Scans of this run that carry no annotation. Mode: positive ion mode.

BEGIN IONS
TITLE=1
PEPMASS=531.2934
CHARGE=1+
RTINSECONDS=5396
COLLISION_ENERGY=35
213.069 5
351.242 7
369.092 9
397.460 6
403.344 7
415.749 5
439.320 5
447.223 5
463.142 7
467.085 5
473.524 8
476.309 5
485.487 12
495.469 8
501.553 5
502.718 5
512.182 18
513.354 100
END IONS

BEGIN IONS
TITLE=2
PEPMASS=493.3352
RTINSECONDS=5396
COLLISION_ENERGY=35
271.099 15
279.295 12
313.363 11
330.369 12
352.781 10
359.155 12
401.121 15
405.328 11
419.465 15
431.466 9
433.380 25
435.414 20
449.398 23
457.369 32
461.320 14
465.449 20
474.558 23
475.470 100
END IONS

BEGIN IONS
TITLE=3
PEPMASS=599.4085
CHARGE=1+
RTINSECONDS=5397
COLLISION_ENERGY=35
203.082 5
221.177 28
223.159 5
225.070 6
275.339 5
299.273 9
325.393 5
373.313 6
377.303 6
391.371 11
413.300 5
441.370 10
449.235 7
489.495 10
507.462 100
563.368 15
580.583 18
581.554 59
END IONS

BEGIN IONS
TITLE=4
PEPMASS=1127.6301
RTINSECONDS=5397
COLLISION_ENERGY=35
573.559 76
601.515 33
749.809 62
834.007 29
849.241 26
860.469 47
871.431 33
891.241 26
972.694 28
1013.059 49
1037.464 30
1049.634 30
1067.010 33
1081.822 36
1082.775 27
1108.762 38
1109.844 100
1112.452 34
END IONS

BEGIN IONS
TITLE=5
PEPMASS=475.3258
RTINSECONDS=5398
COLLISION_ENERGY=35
183.090 4
238.999 6
313.314 100
341.101 7
401.147 7
419.132 9
439.202 8
456.733 7
457.362 39
END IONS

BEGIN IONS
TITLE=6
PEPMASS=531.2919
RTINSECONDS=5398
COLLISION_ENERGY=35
318.185 16
343.255 10
349.326 12
359.183 14
363.391 12
365.270 10
397.187 18
401.318 24
415.367 10
429.242 15
441.485 11
459.369 10
470.992 12
473.028 20
484.672 10
495.734 17
512.626 54
513.511 100
END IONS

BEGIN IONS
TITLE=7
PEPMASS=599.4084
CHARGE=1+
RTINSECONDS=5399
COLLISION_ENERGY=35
203.172 9
207.211 7
209.060 6
221.087 29
235.197 6
251.222 6
299.322 8
351.254 6
391.411 12
415.439 7
419.273 6
441.491 10
489.376 6
507.384 100
525.378 10
563.504 12
580.721 14
581.475 52
END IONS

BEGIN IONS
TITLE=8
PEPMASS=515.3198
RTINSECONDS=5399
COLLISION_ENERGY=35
203.071 24
259.176 23
279.186 9
327.084 10
333.348 9
343.295 12
351.307 27
369.413 10
381.205 17
399.310 17
403.289 10
428.519 10
457.301 10
465.274 14
479.584 12
485.932 14
487.520 15
497.366 100
END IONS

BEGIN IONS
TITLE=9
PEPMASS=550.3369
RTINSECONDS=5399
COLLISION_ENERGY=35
302.195 17
341.301 8
351.904 8
423.004 16
462.995 10
470.029 9
480.054 9
481.058 28
482.180 17
489.534 11
490.803 10
491.441 16
492.343 18
501.371 9
520.436 8
531.583 51
532.377 100
536.313 9
END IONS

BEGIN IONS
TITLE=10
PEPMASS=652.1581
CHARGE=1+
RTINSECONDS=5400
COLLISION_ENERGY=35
271.060 100
272.116 18
433.205 5
475.087 4
519.154 56
520.244 17
565.077 7
633.555 10
END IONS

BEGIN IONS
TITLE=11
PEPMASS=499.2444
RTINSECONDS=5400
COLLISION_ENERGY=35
184.126 17
185.117 11
186.013 5
480.422 100
481.438 17
END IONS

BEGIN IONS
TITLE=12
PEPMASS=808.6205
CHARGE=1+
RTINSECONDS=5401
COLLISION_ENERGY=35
313.245 10
419.449 13
478.500 4
496.508 100
790.663 5
END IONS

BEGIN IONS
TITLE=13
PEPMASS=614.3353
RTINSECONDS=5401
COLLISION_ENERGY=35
183.123 13
329.251 11
368.379 8
425.239 11
521.425 13
539.458 13
541.255 10
551.298 9
555.418 12
567.935 18
577.495 17
579.004 14
583.476 9
584.581 10
585.337 18
595.370 100
596.577 70
597.404 15
END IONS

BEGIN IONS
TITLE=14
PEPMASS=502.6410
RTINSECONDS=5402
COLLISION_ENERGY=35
147.853 12
283.315 12
311.148 19
313.074 13
335.278 24
369.056 12
373.238 12
386.283 13
405.443 23
410.276 12
419.285 14
428.351 18
447.218 14
466.561 12
467.362 23
471.050 16
484.292 66
485.380 100
END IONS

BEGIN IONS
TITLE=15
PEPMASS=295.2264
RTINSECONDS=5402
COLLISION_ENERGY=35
181.124 5
237.242 5
241.221 6
249.172 8
259.171 11
267.253 4
277.162 100
END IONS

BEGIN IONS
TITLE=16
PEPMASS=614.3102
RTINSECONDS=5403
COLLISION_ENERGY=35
292.974 15
322.716 14
406.409 14
415.319 17
442.471 18
458.005 19
495.521 24
513.867 15
524.531 18
539.461 14
553.208 28
557.445 14
558.455 14
577.546 37
578.310 15
595.532 100
596.452 71
597.380 19
END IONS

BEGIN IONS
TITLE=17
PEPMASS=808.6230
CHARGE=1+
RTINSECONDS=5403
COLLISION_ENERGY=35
419.403 17
496.394 100
790.396 7
END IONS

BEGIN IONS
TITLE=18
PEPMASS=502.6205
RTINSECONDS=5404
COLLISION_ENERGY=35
147.043 17
219.013 6
243.059 6
330.366 9
331.343 9
334.739 10
359.349 6
364.959 11
402.192 7
403.489 7
456.062 11
457.663 6
461.229 7
466.556 14
475.360 7
484.310 100
485.287 63
493.033 10
END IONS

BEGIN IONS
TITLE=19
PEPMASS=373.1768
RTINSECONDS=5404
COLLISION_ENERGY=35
202.026 9
207.246 7
213.089 8
215.831 8
261.184 6
273.080 10
279.329 9
283.129 15
285.234 13
289.249 6
299.188 7
313.314 16
326.272 29
327.395 9
329.268 8
337.383 13
354.331 73
355.234 100
END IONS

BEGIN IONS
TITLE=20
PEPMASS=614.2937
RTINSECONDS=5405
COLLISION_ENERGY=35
328.744 13
339.353 11
509.538 11
523.454 11
525.588 12
539.525 13
567.338 21
568.562 12
569.633 13
577.307 25
578.471 14
579.546 11
582.630 16
591.072 15
595.439 100
596.437 54
597.423 24
604.265 11
END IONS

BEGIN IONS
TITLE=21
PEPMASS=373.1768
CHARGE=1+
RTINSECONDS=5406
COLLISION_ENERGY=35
191.198 7
224.902 11
273.142 30
279.167 8
280.292 23
281.313 9
297.763 8
299.020 12
312.248 9
326.019 23
327.077 8
329.268 19
337.416 17
345.200 10
354.331 100
355.236 89
356.150 9
357.202 13
END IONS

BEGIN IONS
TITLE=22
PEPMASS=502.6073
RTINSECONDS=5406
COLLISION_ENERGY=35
266.791 11
285.929 10
331.267 22
334.310 14
336.263 10
373.193 17
375.076 10
387.206 13
424.286 10
432.454 16
445.534 13
456.331 27
457.412 17
460.723 14
466.504 16
484.381 100
485.375 83
493.994 10
END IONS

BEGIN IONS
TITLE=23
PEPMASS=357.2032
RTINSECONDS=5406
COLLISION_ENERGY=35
257.221 100
338.315 8
339.268 16
END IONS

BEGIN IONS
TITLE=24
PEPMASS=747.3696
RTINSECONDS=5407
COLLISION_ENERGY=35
264.854 16
312.942 20
389.913 16
401.217 28
409.110 17
507.162 53
548.422 19
563.690 29
583.337 20
611.417 23
613.042 26
685.405 22
689.476 16
692.799 18
701.828 17
728.772 55
729.644 100
730.380 20
END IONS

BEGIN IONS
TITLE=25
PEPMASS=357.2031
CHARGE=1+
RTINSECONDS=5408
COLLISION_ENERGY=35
257.119 100
338.369 8
339.278 14
END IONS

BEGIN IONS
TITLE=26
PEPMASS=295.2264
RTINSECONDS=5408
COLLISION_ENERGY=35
249.185 10
277.160 100
END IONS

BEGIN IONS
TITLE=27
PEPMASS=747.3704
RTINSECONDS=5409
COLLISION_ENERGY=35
247.129 12
347.345 14
491.292 12
507.315 66
512.721 14
523.335 16
532.287 14
575.490 14
585.446 19
630.554 17
631.491 12
647.534 16
656.890 17
671.440 15
687.598 16
723.930 13
728.514 20
729.430 100
END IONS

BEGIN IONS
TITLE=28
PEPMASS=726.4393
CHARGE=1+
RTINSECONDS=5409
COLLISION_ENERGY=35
265.078 30
413.393 28
493.478 31
507.594 48
511.405 30
529.420 62
555.859 35
583.570 28
616.180 50
639.608 27
659.425 25
666.413 26
680.547 100
683.636 29
689.627 30
691.201 43
707.540 35
708.448 67
END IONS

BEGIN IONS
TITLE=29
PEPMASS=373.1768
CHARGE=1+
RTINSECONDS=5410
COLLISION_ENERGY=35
133.036 5
181.158 6
213.149 5
253.304 9
255.140 6
273.210 18
279.335 5
282.286 7
284.029 6
300.154 7
311.221 5
313.284 7
314.328 6
333.175 6
341.390 8
346.381 6
355.328 100
356.301 46
END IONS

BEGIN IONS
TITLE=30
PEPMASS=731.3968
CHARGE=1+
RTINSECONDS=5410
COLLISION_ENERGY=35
481.268 21
491.381 100
712.763 4
END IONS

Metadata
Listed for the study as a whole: Petroselinum crispum, blank sample
Mass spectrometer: LTQ-FT (Thermo Fisher Scientific)
Sample: organism: Petroselinum crispum; tissue: shoot; treatment: cultivation shelf grown; cultivar: Paramount
Data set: LC-MS analysis of parsley
